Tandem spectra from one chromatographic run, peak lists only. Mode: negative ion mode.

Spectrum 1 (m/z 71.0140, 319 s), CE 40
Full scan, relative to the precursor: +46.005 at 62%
strong (>30%): 71.0140
weak (<5%): 69.8040

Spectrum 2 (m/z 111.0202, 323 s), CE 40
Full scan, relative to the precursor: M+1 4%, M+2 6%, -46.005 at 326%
strong (>30%): 111.0202
weak (<5%): 50.2734

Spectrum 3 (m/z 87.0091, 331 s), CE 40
strong (>30%): 87.0090
medium (5-30%): 52.2906 61.8708 79.6220

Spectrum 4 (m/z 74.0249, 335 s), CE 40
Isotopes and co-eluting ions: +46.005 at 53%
strong (>30%): 74.0250
weak (<5%): 50.7715 53.3826 54.1908 63.2516

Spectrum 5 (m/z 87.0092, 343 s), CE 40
strong (>30%): 87.0092
medium (5-30%): 56.5132 63.2188

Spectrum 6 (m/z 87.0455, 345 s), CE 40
strong (>30%): 87.0455
medium (5-30%): 55.1287 65.8445

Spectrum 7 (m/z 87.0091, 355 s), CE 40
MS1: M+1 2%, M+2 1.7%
strong (>30%): 87.0092
medium (5-30%): 59.0140
weak (<5%): 53.9225

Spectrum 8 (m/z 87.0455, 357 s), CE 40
strong (>30%): 87.0455
medium (5-30%): 55.5570

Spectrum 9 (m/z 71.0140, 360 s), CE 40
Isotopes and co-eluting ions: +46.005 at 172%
strong (>30%): 71.0141
medium (5-30%): 55.0733

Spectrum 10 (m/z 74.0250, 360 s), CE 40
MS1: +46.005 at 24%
strong (>30%): 74.0250

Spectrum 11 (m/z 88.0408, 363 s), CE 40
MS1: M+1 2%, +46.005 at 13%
strong (>30%): 88.0408
weak (<5%): 75.2387

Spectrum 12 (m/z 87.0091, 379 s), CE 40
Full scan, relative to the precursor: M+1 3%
strong (>30%): 87.0092
medium (5-30%): 52.6494 56.7493 62.6981

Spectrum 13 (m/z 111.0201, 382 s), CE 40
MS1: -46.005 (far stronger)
strong (>30%): 111.0203
medium (5-30%): 67.0190

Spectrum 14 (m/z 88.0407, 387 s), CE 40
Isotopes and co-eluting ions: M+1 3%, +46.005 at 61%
strong (>30%): 88.0408
weak (<5%): 61.0103 85.0628

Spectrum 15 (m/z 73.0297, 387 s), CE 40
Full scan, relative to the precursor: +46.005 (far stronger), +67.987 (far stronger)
strong (>30%): 73.0297
weak (<5%): 70.4439

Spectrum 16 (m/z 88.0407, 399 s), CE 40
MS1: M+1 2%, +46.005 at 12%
strong (>30%): 88.0408
weak (<5%): 65.2439

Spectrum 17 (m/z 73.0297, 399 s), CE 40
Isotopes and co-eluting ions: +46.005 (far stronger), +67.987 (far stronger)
strong (>30%): 73.0297
medium (5-30%): 72.9935

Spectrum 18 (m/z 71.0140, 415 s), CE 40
strong (>30%): 71.0140
medium (5-30%): 50.6139

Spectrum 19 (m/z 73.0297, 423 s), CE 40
strong (>30%): 73.0298
medium (5-30%): 56.9015

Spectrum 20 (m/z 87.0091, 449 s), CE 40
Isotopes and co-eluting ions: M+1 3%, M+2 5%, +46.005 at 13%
strong (>30%): 87.0091
medium (5-30%): 57.3623

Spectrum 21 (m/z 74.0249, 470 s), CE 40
strong (>30%): 74.0249
medium (5-30%): 55.5643

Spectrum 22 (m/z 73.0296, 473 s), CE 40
strong (>30%): 72.9433 73.0298

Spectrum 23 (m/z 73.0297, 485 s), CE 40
strong (>30%): 73.0297
medium (5-30%): 53.4099

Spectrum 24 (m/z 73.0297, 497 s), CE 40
strong (>30%): 73.0297
medium (5-30%): 60.3722

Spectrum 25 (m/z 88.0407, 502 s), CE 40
strong (>30%): 88.0408
medium (5-30%): 59.0137 71.0140

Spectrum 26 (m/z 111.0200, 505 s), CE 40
strong (>30%): 51.8797 56.8925 58.6173 80.8631 82.1103 97.7713

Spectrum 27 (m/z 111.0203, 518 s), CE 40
strong (>30%): 111.0203
medium (5-30%): 62.6735

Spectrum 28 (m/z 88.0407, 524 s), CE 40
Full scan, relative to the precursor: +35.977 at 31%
strong (>30%): 88.0409
medium (5-30%): 59.0137

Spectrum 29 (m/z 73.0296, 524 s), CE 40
strong (>30%): 73.0298
medium (5-30%): 53.1509

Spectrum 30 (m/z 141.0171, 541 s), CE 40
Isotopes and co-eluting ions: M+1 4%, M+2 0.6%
strong (>30%): 59.0138

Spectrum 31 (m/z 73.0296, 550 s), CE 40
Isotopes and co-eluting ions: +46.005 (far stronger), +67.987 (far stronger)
strong (>30%): 73.0297
medium (5-30%): 53.8374

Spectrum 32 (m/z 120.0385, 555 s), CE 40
strong (>30%): 67.5240 68.6726 70.0900 94.0302 95.2913 95.4533 108.8749 117.2382 117.4344

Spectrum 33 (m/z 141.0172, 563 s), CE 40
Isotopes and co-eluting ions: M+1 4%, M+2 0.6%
strong (>30%): 59.0138

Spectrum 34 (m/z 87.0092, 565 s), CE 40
strong (>30%): 87.0092
medium (5-30%): 72.9932

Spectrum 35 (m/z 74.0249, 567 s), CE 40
strong (>30%): 74.0250
medium (5-30%): 50.2503 51.7815 57.7432

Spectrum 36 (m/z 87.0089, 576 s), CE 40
strong (>30%): 87.0092
medium (5-30%): 86.7988

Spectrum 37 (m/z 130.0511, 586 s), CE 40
strong (>30%): 88.0408
medium (5-30%): 130.0513

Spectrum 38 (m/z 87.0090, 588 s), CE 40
strong (>30%): 87.0092
medium (5-30%): 55.2472 59.0138 74.8651

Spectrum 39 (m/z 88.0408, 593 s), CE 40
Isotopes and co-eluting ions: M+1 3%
strong (>30%): 88.0408

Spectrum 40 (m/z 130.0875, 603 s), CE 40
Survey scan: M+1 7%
strong (>30%): 130.0876
medium (5-30%): 88.0408

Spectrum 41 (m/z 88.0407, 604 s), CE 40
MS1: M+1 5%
strong (>30%): 88.0408
weak (<5%): 56.9129

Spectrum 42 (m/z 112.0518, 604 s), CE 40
strong (>30%): 112.0519
weak (<5%): 59.0177

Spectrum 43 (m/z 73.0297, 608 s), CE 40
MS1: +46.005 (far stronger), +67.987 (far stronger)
strong (>30%): 73.0298

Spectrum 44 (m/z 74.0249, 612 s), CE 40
strong (>30%): 74.0250
weak (<5%): 52.9167

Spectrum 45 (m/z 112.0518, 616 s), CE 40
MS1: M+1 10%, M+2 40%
strong (>30%): 112.0519

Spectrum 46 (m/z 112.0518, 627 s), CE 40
strong (>30%): 112.0518
weak (<5%): 69.0100

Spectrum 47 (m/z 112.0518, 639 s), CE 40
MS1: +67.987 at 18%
strong (>30%): 112.0519
weak (<5%): 52.8972

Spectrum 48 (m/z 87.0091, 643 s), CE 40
strong (>30%): 50.6194 51.4012 60.5492 65.4505 65.5294 83.9149 87.0091

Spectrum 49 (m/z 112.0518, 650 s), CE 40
strong (>30%): 112.0519

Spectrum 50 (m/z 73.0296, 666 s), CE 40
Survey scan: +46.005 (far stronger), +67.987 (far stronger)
strong (>30%): 73.0298

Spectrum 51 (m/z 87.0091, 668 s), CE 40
strong (>30%): 56.9444 66.7835 87.0090

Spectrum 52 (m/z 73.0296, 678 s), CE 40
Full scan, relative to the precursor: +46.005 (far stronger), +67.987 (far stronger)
strong (>30%): 73.0297
weak (<5%): 61.1122

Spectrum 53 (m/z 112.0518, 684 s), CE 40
strong (>30%): 112.0519
weak (<5%): 68.9960

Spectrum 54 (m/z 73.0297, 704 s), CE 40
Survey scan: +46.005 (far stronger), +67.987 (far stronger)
strong (>30%): 52.4405

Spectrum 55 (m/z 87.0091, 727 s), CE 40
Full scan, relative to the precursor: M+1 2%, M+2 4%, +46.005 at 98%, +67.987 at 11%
strong (>30%): 87.0092
medium (5-30%): 77.5740

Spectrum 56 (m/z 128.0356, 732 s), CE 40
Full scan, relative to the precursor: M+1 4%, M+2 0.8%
strong (>30%): 128.0356
weak (<5%): 82.0302

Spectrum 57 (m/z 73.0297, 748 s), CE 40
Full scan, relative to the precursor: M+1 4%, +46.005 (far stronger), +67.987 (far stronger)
strong (>30%): 73.0297
weak (<5%): 61.7785

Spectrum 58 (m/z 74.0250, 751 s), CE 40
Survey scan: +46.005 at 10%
strong (>30%): 74.0250
weak (<5%): 57.3371 57.4470 60.1888 67.5826

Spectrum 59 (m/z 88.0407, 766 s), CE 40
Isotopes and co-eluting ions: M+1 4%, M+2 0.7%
strong (>30%): 88.0408
weak (<5%): 60.9929

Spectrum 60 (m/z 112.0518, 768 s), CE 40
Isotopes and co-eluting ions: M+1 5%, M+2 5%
strong (>30%): 112.0518
weak (<5%): 53.0265

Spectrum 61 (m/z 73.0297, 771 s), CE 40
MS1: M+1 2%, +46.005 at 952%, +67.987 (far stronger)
strong (>30%): 73.0297
weak (<5%): 64.2316

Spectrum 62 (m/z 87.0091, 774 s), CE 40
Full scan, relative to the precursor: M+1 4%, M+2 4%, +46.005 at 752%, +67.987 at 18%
strong (>30%): 87.0092
medium (5-30%): 81.2755

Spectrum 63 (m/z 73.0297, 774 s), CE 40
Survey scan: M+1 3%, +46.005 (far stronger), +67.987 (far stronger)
strong (>30%): 57.3462

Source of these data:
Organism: Mus musculus
Instrument: Thermo Q Exactive Plus Orbitrap
Study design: Bone marrow-derived macrophages from wild-type and ApoE-knockout mice were profiled by HILIC LC-MS metabolomics to test how ApoE affects mitochondrial and central carbon metabolism. Wild-type cells were also stimulated with IL-4.
Time: 16 hours
Genotype: wild type
Dose: 20 ng/mL
Treatment: IL-4
Material: bone marrow-derived macrophages
Dataset: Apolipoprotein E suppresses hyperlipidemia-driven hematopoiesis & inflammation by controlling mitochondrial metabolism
